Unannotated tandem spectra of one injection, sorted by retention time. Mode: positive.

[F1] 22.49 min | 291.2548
m/z | Abundance [%]
---: | ---:
91.0462 | 73
95.0606 | 16
102.8971 | 18
105.0652 | 97
119.0847 | 59
120.0432 | 54
130.0795 | 62
142.0854 | 58
235.8612 | 20
261.7561 | 19
273.1873 | 39
276.0709 | 19
277.1731 | 100
289.1006 | 47

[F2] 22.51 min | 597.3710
m/z | Abundance [%]
---: | ---:
269.1933 | 3
272.1627 | 3
289.1226 | 3
291.1958 | 4
293.1951 | 4
295.1969 | 3
322.1609 | 3
324.2421 | 3
325.2337 | 3
337.2523 | 3
354.9345 | 3
400.1365 | 3
415.1914 | 3
425.2267 | 3
455.3860 | 5
563.3853 | 3
578.2894 | 4
582.4343 | 10
583.4290 | 6
594.3729 | 6
595.3945 | 10
597.3657 | 100

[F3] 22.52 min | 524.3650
m/z | Abundance [%]
---: | ---:
143.1210 | 3
325.1962 | 3
353.3090 | 5
439.2662 | 4
522.2076 | 4
522.3478 | 100
522.6021 | 6
524.3651 | 12

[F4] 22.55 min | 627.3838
m/z | Abundance [%]
---: | ---:
270.0249 | 4
301.1194 | 4
328.0837 | 4
343.2260 | 7
378.8544 | 4
383.2045 | 5
392.2863 | 5
393.2852 | 5
415.3119 | 4
438.2838 | 9
513.3146 | 4
552.3350 | 11
553.3264 | 6
567.3499 | 39
568.3654 | 12
568.5170 | 4
569.3543 | 4
582.3308 | 5
595.3497 | 5
596.3595 | 4
625.4322 | 14
627.3796 | 100

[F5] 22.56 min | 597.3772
m/z | Abundance [%]
---: | ---:
108.0733 | 6
109.0966 | 7
130.0472 | 7
269.2035 | 17
283.1708 | 8
288.1216 | 6
327.0740 | 21
349.0723 | 10
353.2971 | 7
355.2107 | 7
384.2022 | 9
401.2968 | 7
540.3183 | 6
554.9417 | 6
563.3253 | 10
578.3428 | 8
582.4530 | 7
583.4254 | 7
594.3724 | 8
594.5735 | 7
595.3948 | 7
597.3683 | 100

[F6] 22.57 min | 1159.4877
m/z | Abundance [%]
---: | ---:
299.1837 | 11
385.1663 | 10
435.1987 | 9
447.2297 | 12
455.4411 | 8
479.2500 | 9
484.1115 | 10
539.2332 | 9
545.4590 | 10
625.2535 | 18
643.2823 | 17
691.2214 | 9
746.4313 | 13
747.4564 | 9
753.2327 | 8
895.3843 | 10
910.7744 | 9
929.2593 | 9
1155.5376 | 8
1156.5170 | 19
1157.5632 | 19
1159.4749 | 100

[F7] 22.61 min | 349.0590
m/z | Abundance [%]
---: | ---:
95.0752 | 44
133.0967 | 33
166.0887 | 45
261.1062 | 31
286.1984 | 54
289.1370 | 45
290.2356 | 35
291.2360 | 29
304.1477 | 35
306.3193 | 28
309.1756 | 35
313.2761 | 34
314.0692 | 38
314.2133 | 59
316.1529 | 38
318.2230 | 38
330.2043 | 100
332.0680 | 54
346.3885 | 54
347.1547 | 31
347.3175 | 73
349.0623 | 85

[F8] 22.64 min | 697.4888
m/z | Abundance [%]
---: | ---:
117.0586 | 8
298.1530 | 9
307.2651 | 10
308.2800 | 8
313.1853 | 39
314.1638 | 13
315.1726 | 13
327.0826 | 10
331.1949 | 100
332.1936 | 16
349.0630 | 8
367.2806 | 13
371.2164 | 9
379.1819 | 9
383.2208 | 7
428.2939 | 7
429.1926 | 7
452.1706 | 9
495.3403 | 12
679.4982 | 7
694.6123 | 9
695.4531 | 25

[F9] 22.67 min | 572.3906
m/z | Abundance [%]
---: | ---:
96.0354 | 30
129.9965 | 30
220.1028 | 29
267.1853 | 35
270.1295 | 41
300.1774 | 32
313.2637 | 44
327.0974 | 29
349.1813 | 29
419.2360 | 30
434.3692 | 31
457.2352 | 59
460.2489 | 37
481.5055 | 32
503.3015 | 32
526.4467 | 32
543.1104 | 36
555.4475 | 31
570.2082 | 36
570.2948 | 31
570.4431 | 34
572.3843 | 100

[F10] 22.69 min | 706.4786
m/z | Abundance [%]
---: | ---:
263.1430 | 5
312.0989 | 2
362.1403 | 2
380.2255 | 44
381.2325 | 11
382.2414 | 3
406.3219 | 3
408.2198 | 4
537.3765 | 4
538.4796 | 2
563.4974 | 7
564.5033 | 6
611.4497 | 2
628.4787 | 5
651.4143 | 2
669.3826 | 2
670.3849 | 2
686.5067 | 3
687.4215 | 3
703.5096 | 3
704.5292 | 5
706.4688 | 100

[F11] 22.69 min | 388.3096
m/z | Abundance [%]
---: | ---:
95.0815 | 46
105.0520 | 69
123.1133 | 37
132.0638 | 67
135.0750 | 39
145.9507 | 40
162.0028 | 45
251.0406 | 72
283.2051 | 39
291.1913 | 45
296.1080 | 39
313.2796 | 83
314.0901 | 99
325.3177 | 49
328.1862 | 52
351.0889 | 44
353.2505 | 49
360.2943 | 60
369.2565 | 49
371.2042 | 38
372.1582 | 41
386.2870 | 100

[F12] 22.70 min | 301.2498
m/z | Abundance [%]
---: | ---:
95.0790 | 9
105.0642 | 29
118.0772 | 22
133.0983 | 21
135.1168 | 23
156.1367 | 51
182.1054 | 29
211.1609 | 13
253.0886 | 26
265.1395 | 23
266.1372 | 9
267.1965 | 34
269.9908 | 13
281.2583 | 29
283.1391 | 100
283.9596 | 8
284.1488 | 26
286.1541 | 18

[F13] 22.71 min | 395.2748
m/z | Abundance [%]
---: | ---:
117.0638 | 7
157.1159 | 6
258.2051 | 8
260.1185 | 11
265.0852 | 7
265.1903 | 7
273.1989 | 6
291.1965 | 17
296.1875 | 7
301.1983 | 7
319.0844 | 8
329.1176 | 6
334.1679 | 7
339.2218 | 8
357.1889 | 7
361.2636 | 7
368.1937 | 7
378.1763 | 7
379.2952 | 17
380.2971 | 7
393.3075 | 14
395.2807 | 100

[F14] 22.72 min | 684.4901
m/z | Abundance [%]
---: | ---:
107.1241 | 4
154.0902 | 4
284.1243 | 5
285.2334 | 4
313.2450 | 4
335.1601 | 4
377.2190 | 4
411.2637 | 5
446.2503 | 4
495.4416 | 100
496.4368 | 37
540.4011 | 6
623.0972 | 5
632.4099 | 5
642.2496 | 4
666.4687 | 12
667.4921 | 9
668.4891 | 9
669.3297 | 5
681.4084 | 7
682.4252 | 6
684.4862 | 29

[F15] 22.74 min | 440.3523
m/z | Abundance [%]
---: | ---:
91.0529 | 21
98.0994 | 19
109.1038 | 35
115.1090 | 24
122.0761 | 29
280.0730 | 19
287.2184 | 25
296.2577 | 100
300.0955 | 32
302.1151 | 25
324.0841 | 25
343.2603 | 29
349.2589 | 23
352.1905 | 21
354.3987 | 20
381.2449 | 22
396.1741 | 26
396.3041 | 40
406.1421 | 20
408.1107 | 21
423.3275 | 36
438.3111 | 43

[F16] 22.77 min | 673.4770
m/z | Abundance [%]
---: | ---:
120.0787 | 30
151.1532 | 31
154.0939 | 45
266.0979 | 34
273.1396 | 35
316.1861 | 37
329.2036 | 46
330.1804 | 38
343.1345 | 32
395.3041 | 52
417.2483 | 43
449.2608 | 35
529.2578 | 30
537.3119 | 30
639.3588 | 77
641.1621 | 38
645.4996 | 38
647.4707 | 33
655.4232 | 100
656.4627 | 83
670.4384 | 38
671.3861 | 35

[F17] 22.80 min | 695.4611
m/z | Abundance [%]
---: | ---:
105.0663 | 2
295.1245 | 2
305.1143 | 7
308.2806 | 2
316.1733 | 2
344.2114 | 2
355.2262 | 2
363.1723 | 2
364.1789 | 2
366.0946 | 2
381.1722 | 42
382.1755 | 8
415.1403 | 2
427.3222 | 2
439.2166 | 3
442.2776 | 2
448.3706 | 2
452.2593 | 2
643.3318 | 2
675.5819 | 2
693.4393 | 5
695.4543 | 100

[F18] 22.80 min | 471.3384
m/z | Abundance [%]
---: | ---:
107.0818 | 32
117.0681 | 29
121.0604 | 30
131.0800 | 59
144.0797 | 29
254.1730 | 33
267.0277 | 45
288.0938 | 75
289.1100 | 44
299.0982 | 33
335.2124 | 33
337.2313 | 45
348.2377 | 35
356.2426 | 32
394.3340 | 31
395.1388 | 30
419.2594 | 38
437.3423 | 44
454.2130 | 64
469.1559 | 44
469.2785 | 63
471.3327 | 100

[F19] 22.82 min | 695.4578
m/z | Abundance [%]
---: | ---:
145.0976 | 3
305.1186 | 6
312.1421 | 1
319.1868 | 1
338.1696 | 2
339.1940 | 2
352.2374 | 1
363.1579 | 3
376.2770 | 2
381.1712 | 39
382.1741 | 10
383.1822 | 6
384.1864 | 1
399.1446 | 2
439.2133 | 11
440.2214 | 2
663.3835 | 2
676.3309 | 1
677.4764 | 2
693.4117 | 2
693.5452 | 2
695.4516 | 100

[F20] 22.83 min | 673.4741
m/z | Abundance [%]
---: | ---:
128.0709 | 5
154.0884 | 4
273.1482 | 5
308.1123 | 4
313.2568 | 5
354.1467 | 6
376.2539 | 7
383.3191 | 5
384.3024 | 9
407.2389 | 5
417.2351 | 16
418.2435 | 7
427.3378 | 4
435.2435 | 7
476.2457 | 4
482.3354 | 3
645.4655 | 9
655.4639 | 43
656.4603 | 18
657.4714 | 7
671.4254 | 7
673.4727 | 100

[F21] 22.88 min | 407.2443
m/z | Abundance [%]
---: | ---:
105.0604 | 94
108.0861 | 74
208.0177 | 56
254.0805 | 65
273.0365 | 70
288.2393 | 53
291.1969 | 74
297.1272 | 58
303.1435 | 61
304.1848 | 55
307.2277 | 77
316.2866 | 85
332.2461 | 74
337.1617 | 59
345.2252 | 55
347.2050 | 56
348.2258 | 70
387.3048 | 65
389.2892 | 77
391.2805 | 82
393.2621 | 95
405.2759 | 100

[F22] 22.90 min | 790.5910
m/z | Abundance [%]
---: | ---:
142.1107 | 7
292.2096 | 7
311.1239 | 9
313.2429 | 10
319.2665 | 10
335.2132 | 13
344.1473 | 8
365.2560 | 9
376.2332 | 15
394.0954 | 14
407.2986 | 18
429.1904 | 10
439.2853 | 11
523.3575 | 8
536.2698 | 8
550.3838 | 11
579.3212 | 8
605.5396 | 16
757.4279 | 9
773.5499 | 14
775.5532 | 12
790.5828 | 100

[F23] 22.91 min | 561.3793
m/z | Abundance [%]
---: | ---:
103.0510 | 48
133.9851 | 68
269.2231 | 50
277.2102 | 92
287.1804 | 82
290.1487 | 45
291.0677 | 52
295.2266 | 64
299.2460 | 58
321.1333 | 84
345.2463 | 48
351.3403 | 52
355.2808 | 69
361.0979 | 47
370.2646 | 49
391.1447 | 73
509.2061 | 67
524.3636 | 63
542.2242 | 87
542.3826 | 62
558.3168 | 65
559.3441 | 100

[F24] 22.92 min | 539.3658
m/z | Abundance [%]
---: | ---:
95.0421 | 18
106.0329 | 15
119.0828 | 30
279.1918 | 20
283.2469 | 20
297.2134 | 23
307.2639 | 16
309.2037 | 15
313.2215 | 23
316.2154 | 16
321.2389 | 16
357.2245 | 17
366.1271 | 19
371.0887 | 16
385.1901 | 18
441.2551 | 19
493.1560 | 20
502.1829 | 19
503.3011 | 39
524.3462 | 17
536.3934 | 27
537.3475 | 100

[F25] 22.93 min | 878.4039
m/z | Abundance [%]
---: | ---:
207.0541 | 68
267.1552 | 88
281.1015 | 85
287.1648 | 83
327.1453 | 75
356.2081 | 90
358.2172 | 90
367.1416 | 100
384.2231 | 69
384.8353 | 81
388.1424 | 68
425.2423 | 71
437.2721 | 83
489.1986 | 78
526.4503 | 97
528.2889 | 71
528.5115 | 73
609.3961 | 71
635.3437 | 73
646.2648 | 69
672.1326 | 76
864.5800 | 93

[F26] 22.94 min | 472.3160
m/z | Abundance [%]
---: | ---:
105.0622 | 4
288.0916 | 8
289.1050 | 20
289.2859 | 2
290.1147 | 7
294.1186 | 3
302.1151 | 16
303.1251 | 6
307.1744 | 2
310.1395 | 2
313.3505 | 2
335.2133 | 4
337.2318 | 3
358.2160 | 5
359.2116 | 5
377.2537 | 2
379.1976 | 2
437.2777 | 3
452.4675 | 2
453.3285 | 3
470.3175 | 4
472.3190 | 100

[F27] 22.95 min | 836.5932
m/z | Abundance [%]
---: | ---:
91.0482 | 67
96.0788 | 73
142.9466 | 64
193.0114 | 64
300.1962 | 78
318.2722 | 61
376.3300 | 69
378.2332 | 64
385.1906 | 75
403.2659 | 64
411.1262 | 67
416.2604 | 75
455.9627 | 72
461.2246 | 70
486.3043 | 73
495.4293 | 72
523.3354 | 61
541.2106 | 73
627.0813 | 63
644.2277 | 64
703.3552 | 100
819.5875 | 94

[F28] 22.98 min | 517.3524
m/z | Abundance [%]
---: | ---:
105.0682 | 26
121.0669 | 38
133.0767 | 30
206.0988 | 27
269.2076 | 28
270.0817 | 38
277.2204 | 97
283.1884 | 28
288.0955 | 51
311.2838 | 27
327.2467 | 42
345.2060 | 42
361.2702 | 31
373.1768 | 26
414.2280 | 30
419.2533 | 27
426.3819 | 32
428.2683 | 27
433.2896 | 27
448.2155 | 28
481.3095 | 33
515.3608 | 100

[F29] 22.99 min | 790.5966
m/z | Abundance [%]
---: | ---:
291.2145 | 9
292.2110 | 9
293.1984 | 9
349.2569 | 10
405.2739 | 6
407.3091 | 10
410.3088 | 6
415.1834 | 6
465.3240 | 6
478.2451 | 7
482.3225 | 5
483.3522 | 9
581.4231 | 11
605.5389 | 13
643.4531 | 5
646.4699 | 7
677.4073 | 6
773.5389 | 20
774.5663 | 23
775.5432 | 17
776.5613 | 5
790.5908 | 100

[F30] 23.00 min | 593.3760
m/z | Abundance [%]
---: | ---:
105.0534 | 5
107.0832 | 6
109.0977 | 6
265.1684 | 7
273.2090 | 8
281.1941 | 5
283.8951 | 6
285.1757 | 7
302.1624 | 5
314.1070 | 6
329.1567 | 8
335.2186 | 8
385.1876 | 7
435.1545 | 6
464.3358 | 6
511.5525 | 5
556.3135 | 7
560.3845 | 8
574.3906 | 7
591.4188 | 7
591.5714 | 6
593.3743 | 100

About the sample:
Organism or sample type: Bacteria (unidentified marine isolate)
MS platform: micrOTOF-Q II
Insecticidal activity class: C
Method: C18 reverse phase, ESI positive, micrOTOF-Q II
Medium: A1 liquid medium
Extract: ethyl acetate
Material: bacterial culture extract
Study: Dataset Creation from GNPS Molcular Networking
